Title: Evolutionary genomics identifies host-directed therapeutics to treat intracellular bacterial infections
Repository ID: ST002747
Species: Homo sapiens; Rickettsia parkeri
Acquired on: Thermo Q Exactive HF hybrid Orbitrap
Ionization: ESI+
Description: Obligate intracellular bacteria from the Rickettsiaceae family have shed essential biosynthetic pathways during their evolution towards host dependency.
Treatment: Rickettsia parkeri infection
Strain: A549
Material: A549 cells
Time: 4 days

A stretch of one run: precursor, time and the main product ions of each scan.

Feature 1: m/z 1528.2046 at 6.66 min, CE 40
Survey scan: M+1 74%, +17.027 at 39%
# Peak m/z,rel_int
125.0001,196
184.0736,999
185.0768,23
632.5701,23
748.6220,72
772.6218,25
773.6251,29
774.6373,246

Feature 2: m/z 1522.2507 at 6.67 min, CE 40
# Peak m/z,rel_int
125.0001,207
184.0734,999
185.0766,21
748.6221,162
774.6375,161
1522.2516,150

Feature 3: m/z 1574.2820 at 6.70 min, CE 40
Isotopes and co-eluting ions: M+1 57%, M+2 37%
# Peak m/z,rel_int
125.0002,220
184.0736,999
185.0769,50
774.6382,129
775.6409,51
776.6479,22
799.6398,26
800.6528,117
1574.2811,139

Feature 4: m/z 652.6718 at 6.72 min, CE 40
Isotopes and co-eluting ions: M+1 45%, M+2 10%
# Peak m/z,rel_int
88.1129,999

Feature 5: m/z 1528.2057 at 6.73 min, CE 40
# Peak m/z,rel_int
125.0002,217
184.0736,999
185.0771,64
774.6379,206
775.6414,217

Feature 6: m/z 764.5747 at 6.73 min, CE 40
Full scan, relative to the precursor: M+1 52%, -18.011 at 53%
# Peak m/z,rel_int
60.0817,90
102.1284,999

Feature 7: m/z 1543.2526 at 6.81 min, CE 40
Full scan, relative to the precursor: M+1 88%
# Peak m/z,rel_int
125.0002,171
184.0736,999
813.6851,113

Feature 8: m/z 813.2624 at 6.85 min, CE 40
# Peak m/z,rel_int
60.0817,50
71.0738,22
86.0972,228
98.9849,25
104.1077,22
125.0002,167
184.0737,999

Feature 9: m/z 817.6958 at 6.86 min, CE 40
# Peak m/z,rel_int
60.0817,73
71.0739,35
86.0972,300
87.1005,55
98.9849,34
104.1077,21
125.0003,214
184.0737,999
185.0771,167
186.0781,60

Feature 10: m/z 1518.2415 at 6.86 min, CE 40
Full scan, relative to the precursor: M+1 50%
# Peak m/z,rel_int
125.0002,179
184.0737,999
185.0770,62
787.6696,61
788.6730,69

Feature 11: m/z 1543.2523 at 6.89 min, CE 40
# Peak m/z,rel_int
125.0002,176
184.0736,999
813.6855,112

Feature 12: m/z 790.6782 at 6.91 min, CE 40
# Peak m/z,rel_int
60.0817,58
71.0739,28
86.0972,273
98.9849,25
125.0002,185
184.0737,999
185.0772,59
186.0783,40

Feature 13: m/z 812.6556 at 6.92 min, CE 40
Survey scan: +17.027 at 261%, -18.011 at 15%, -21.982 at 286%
# Peak m/z,rel_int
60.0817,64
71.0739,34
86.0972,307
98.9848,28
125.0003,189
184.0737,999
262.2536,25

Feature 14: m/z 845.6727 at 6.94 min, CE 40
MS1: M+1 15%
# Peak m/z,rel_int
60.0817,75
71.0738,38
86.0972,326
87.1004,74
98.9847,29
104.1075,21
125.0002,223
126.0036,32
127.0045,24
184.0737,999
185.0771,300
186.0781,175

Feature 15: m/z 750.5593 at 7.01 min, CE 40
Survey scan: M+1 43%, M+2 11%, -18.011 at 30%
# Peak m/z,rel_int
88.1128,999
184.0732,27

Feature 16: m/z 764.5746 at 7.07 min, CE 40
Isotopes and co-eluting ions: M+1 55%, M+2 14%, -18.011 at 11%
# Peak m/z,rel_int
60.0817,87
102.1283,999

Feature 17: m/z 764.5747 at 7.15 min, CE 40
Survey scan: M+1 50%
# Peak m/z,rel_int
60.0817,91
102.1284,999

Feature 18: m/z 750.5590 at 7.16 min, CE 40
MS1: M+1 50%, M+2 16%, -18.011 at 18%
# Peak m/z,rel_int
88.1128,999

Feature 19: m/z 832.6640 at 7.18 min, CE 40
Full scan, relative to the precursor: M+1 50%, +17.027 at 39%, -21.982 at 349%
# Peak m/z,rel_int
60.0818,76
71.0740,28
86.0972,301
87.1005,54
98.9853,22
104.1076,22
125.0003,228
184.0737,999
185.0773,197
186.0780,65
301.7897,51
832.6658,611

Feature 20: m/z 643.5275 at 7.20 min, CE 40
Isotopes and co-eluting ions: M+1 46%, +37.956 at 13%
# Peak m/z,rel_int
54.9949,9
55.0552,17
57.0710,21
67.0551,14
69.0708,15
71.0864,12
81.0707,16
83.0863,12
134.1663,11
160.8745,10
301.7630,11
301.7998,35
361.2726,12
643.5269,999

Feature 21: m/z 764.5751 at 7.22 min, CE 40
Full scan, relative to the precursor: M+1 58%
# Peak m/z,rel_int
60.0817,93
102.1284,999

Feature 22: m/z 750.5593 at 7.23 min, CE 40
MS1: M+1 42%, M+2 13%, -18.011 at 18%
# Peak m/z,rel_int
88.1129,999

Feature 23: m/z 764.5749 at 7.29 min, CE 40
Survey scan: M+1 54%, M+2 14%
# Peak m/z,rel_int
60.0817,91
102.1284,999

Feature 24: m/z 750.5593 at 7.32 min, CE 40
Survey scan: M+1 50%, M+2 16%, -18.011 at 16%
# Peak m/z,rel_int
88.1128,999
102.1284,35

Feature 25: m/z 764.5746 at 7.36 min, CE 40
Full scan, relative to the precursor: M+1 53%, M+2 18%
# Peak m/z,rel_int
60.0817,89
102.1284,999

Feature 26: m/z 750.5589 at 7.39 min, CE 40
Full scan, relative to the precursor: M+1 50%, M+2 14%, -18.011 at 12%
# Peak m/z,rel_int
88.1128,999
102.1284,51

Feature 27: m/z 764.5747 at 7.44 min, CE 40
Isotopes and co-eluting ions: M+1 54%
# Peak m/z,rel_int
60.0817,101
102.1284,999

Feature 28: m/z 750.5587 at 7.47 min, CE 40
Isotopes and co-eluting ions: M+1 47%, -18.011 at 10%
# Peak m/z,rel_int
88.1128,999

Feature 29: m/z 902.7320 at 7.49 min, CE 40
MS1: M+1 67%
# Peak m/z,rel_int
71.0738,26
86.0972,297
98.9849,29
104.1077,21
125.0002,195
184.0736,999
301.8077,24
717.6644,48
844.6824,86

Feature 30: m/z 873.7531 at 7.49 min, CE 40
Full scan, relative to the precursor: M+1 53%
# Peak m/z,rel_int
71.0739,29
86.0972,258
98.9849,29
104.1077,24
125.0002,202
184.0736,999
185.0769,69
186.0780,42

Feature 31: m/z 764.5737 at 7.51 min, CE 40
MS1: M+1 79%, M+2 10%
# Peak m/z,rel_int
60.0817,96
102.1283,999
301.7827,27

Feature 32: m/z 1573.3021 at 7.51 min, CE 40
# Peak m/z,rel_int
125.0002,172
184.0736,999
815.7006,128

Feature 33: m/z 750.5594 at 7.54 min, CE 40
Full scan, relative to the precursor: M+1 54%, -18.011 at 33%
# Peak m/z,rel_int
88.1128,999

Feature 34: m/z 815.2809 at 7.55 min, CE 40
# Peak m/z,rel_int
60.0817,50
71.0738,26
86.0972,232
98.9848,22
104.1075,20
125.0002,164
184.0736,999

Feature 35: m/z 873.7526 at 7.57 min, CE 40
# Peak m/z,rel_int
71.0739,35
86.0972,303
87.1005,59
98.9848,33
104.1076,21
125.0002,207
127.0044,28
184.0736,999
185.0771,209
186.0779,131
689.6447,20

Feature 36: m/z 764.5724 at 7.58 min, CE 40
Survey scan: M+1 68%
# Peak m/z,rel_int
60.0817,96
102.1284,999

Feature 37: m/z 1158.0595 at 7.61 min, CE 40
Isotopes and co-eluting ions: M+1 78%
# Peak m/z,rel_int
577.5176,433
603.5330,999

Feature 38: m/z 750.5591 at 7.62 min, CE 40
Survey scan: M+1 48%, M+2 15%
# Peak m/z,rel_int
88.1128,999

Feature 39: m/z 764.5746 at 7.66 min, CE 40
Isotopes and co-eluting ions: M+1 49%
# Peak m/z,rel_int
60.0817,89
102.1283,999

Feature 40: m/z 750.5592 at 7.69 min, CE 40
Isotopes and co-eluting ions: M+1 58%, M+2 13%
# Peak m/z,rel_int
88.1128,999
102.1284,33

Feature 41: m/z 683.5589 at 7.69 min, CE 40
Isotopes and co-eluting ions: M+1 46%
# Peak m/z,rel_int
57.0708,54
59.0614,39
60.0817,44
67.0551,33
69.0709,27
71.0863,23
75.9489,33
81.0705,42
83.0862,27
85.1020,30
88.1126,32
95.0864,30
102.1286,34
109.1018,25
301.8004,31
440.4778,25
670.9224,24
683.5577,999

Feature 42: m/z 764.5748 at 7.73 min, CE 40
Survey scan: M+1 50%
# Peak m/z,rel_int
60.0817,88
102.1284,999

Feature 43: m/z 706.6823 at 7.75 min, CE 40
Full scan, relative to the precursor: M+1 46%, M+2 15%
# Peak m/z,rel_int
59.0613,999
184.0735,27

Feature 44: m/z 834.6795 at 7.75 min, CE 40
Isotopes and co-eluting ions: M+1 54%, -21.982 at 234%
# Peak m/z,rel_int
59.0613,14
67.0552,19
81.0708,17
88.1132,14
91.0549,11
99.8694,12
184.0742,28
185.0426,19
186.0591,17
203.0532,30
301.7773,39
301.8182,21
387.2910,32
672.6328,14
834.6813,999

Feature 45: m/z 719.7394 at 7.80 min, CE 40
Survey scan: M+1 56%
# Peak m/z,rel_int
88.1129,999
184.0732,34

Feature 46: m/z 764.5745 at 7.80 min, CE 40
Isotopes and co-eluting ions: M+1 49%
# Peak m/z,rel_int
60.0817,97
102.1283,999

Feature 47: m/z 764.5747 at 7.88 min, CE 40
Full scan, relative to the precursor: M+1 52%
# Peak m/z,rel_int
60.0817,89
102.1284,999

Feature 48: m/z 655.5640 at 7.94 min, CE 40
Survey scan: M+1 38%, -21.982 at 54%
# Peak m/z,rel_int
88.1130,43
151.1784,29
301.7968,43
539.8275,36
655.5612,999

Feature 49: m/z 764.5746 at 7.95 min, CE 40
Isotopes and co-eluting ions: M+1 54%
# Peak m/z,rel_int
60.0817,85
102.1284,999

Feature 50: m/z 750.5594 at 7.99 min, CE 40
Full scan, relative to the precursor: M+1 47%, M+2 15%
# Peak m/z,rel_int
88.1128,999
102.1283,25

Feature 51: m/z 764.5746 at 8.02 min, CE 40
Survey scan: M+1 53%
# Peak m/z,rel_int
60.0817,84
102.1283,999

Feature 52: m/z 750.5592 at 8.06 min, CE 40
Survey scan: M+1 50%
# Peak m/z,rel_int
88.1128,999
102.1284,73

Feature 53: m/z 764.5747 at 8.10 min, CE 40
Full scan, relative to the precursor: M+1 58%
# Peak m/z,rel_int
60.0817,89
102.1283,999

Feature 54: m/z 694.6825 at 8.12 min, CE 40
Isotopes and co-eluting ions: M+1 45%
# Peak m/z,rel_int
59.0613,999
102.1284,219

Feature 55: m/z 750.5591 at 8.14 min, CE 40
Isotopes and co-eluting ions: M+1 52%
# Peak m/z,rel_int
88.1129,999

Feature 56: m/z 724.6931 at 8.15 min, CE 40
# Peak m/z,rel_int
59.0613,999
88.1129,782
89.1160,95
102.1283,24
264.2682,41

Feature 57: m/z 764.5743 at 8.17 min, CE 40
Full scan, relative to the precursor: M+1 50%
# Peak m/z,rel_int
60.0817,89
102.1284,999

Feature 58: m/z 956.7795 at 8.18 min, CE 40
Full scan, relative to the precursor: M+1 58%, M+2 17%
# Peak m/z,rel_int
71.0740,38
86.0972,279
88.1132,22
98.9852,35
125.0002,205
184.0737,999
301.7996,21
898.7308,112

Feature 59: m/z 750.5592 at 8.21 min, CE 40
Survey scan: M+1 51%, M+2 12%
# Peak m/z,rel_int
88.1129,999

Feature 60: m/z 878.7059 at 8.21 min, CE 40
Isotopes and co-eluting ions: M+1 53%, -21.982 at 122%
# Peak m/z,rel_int
88.1130,74
102.1286,109
117.9060,32
157.8771,31
161.8883,34
260.0089,33
299.2251,33
301.7688,32
301.8039,39
484.3263,39
803.5543,32
803.7263,39
878.7058,999

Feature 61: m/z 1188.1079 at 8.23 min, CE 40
# Peak m/z,rel_int
301.7787,28
605.5490,999

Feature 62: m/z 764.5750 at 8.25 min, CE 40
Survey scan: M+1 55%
# Peak m/z,rel_int
60.0817,84
102.1284,999

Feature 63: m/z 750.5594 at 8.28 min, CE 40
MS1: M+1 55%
# Peak m/z,rel_int
88.1129,999

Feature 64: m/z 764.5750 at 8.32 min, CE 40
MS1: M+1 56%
# Peak m/z,rel_int
60.0817,87
102.1283,999

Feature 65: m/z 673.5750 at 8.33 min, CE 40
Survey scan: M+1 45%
# Peak m/z,rel_int
57.0709,38
59.0613,48
98.0848,23
123.9421,27
301.7787,46
526.6468,26
546.3884,25
673.5738,999

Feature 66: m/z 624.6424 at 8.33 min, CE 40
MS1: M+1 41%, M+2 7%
# Peak m/z,rel_int
59.0613,124
88.1129,999
282.2811,44
301.7952,111

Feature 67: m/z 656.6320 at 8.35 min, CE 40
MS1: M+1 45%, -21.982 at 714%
# Peak m/z,rel_int
88.1127,32
94.0742,30
301.7754,67
301.8153,59
392.4474,37
656.6336,999

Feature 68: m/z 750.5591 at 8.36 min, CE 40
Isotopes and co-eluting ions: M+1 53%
# Peak m/z,rel_int
88.1129,999

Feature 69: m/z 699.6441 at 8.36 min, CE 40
# Peak m/z,rel_int
55.0551,802
57.0709,698
69.0708,999
81.0709,982
95.0868,608
97.1017,572
105.0012,715
174.8885,778
294.8023,548
301.7961,814
373.7981,568
697.3915,679

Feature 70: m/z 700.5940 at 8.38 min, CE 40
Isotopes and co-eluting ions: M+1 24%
# Peak m/z,rel_int
72.0149,30
83.0857,33
88.1125,38
247.2686,34
344.2240,33
700.5880,999

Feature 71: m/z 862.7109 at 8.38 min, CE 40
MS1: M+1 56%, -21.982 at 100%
# Peak m/z,rel_int
67.0550,40
69.0707,49
81.0707,36
83.0863,38
86.0973,32
93.0703,28
95.0860,40
130.8788,26
184.0738,70
301.7988,41
337.8682,21
413.3479,26
575.4894,28
862.7106,999

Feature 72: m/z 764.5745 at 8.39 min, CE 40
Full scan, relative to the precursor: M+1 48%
# Peak m/z,rel_int
60.0817,90
88.1129,128
102.1284,999

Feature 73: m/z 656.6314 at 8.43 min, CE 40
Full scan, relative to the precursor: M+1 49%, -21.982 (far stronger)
# Peak m/z,rel_int
62.0499,30
62.0536,23
301.8058,40
502.0490,30
656.6331,999

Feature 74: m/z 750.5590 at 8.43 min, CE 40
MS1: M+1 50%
# Peak m/z,rel_int
88.1128,999
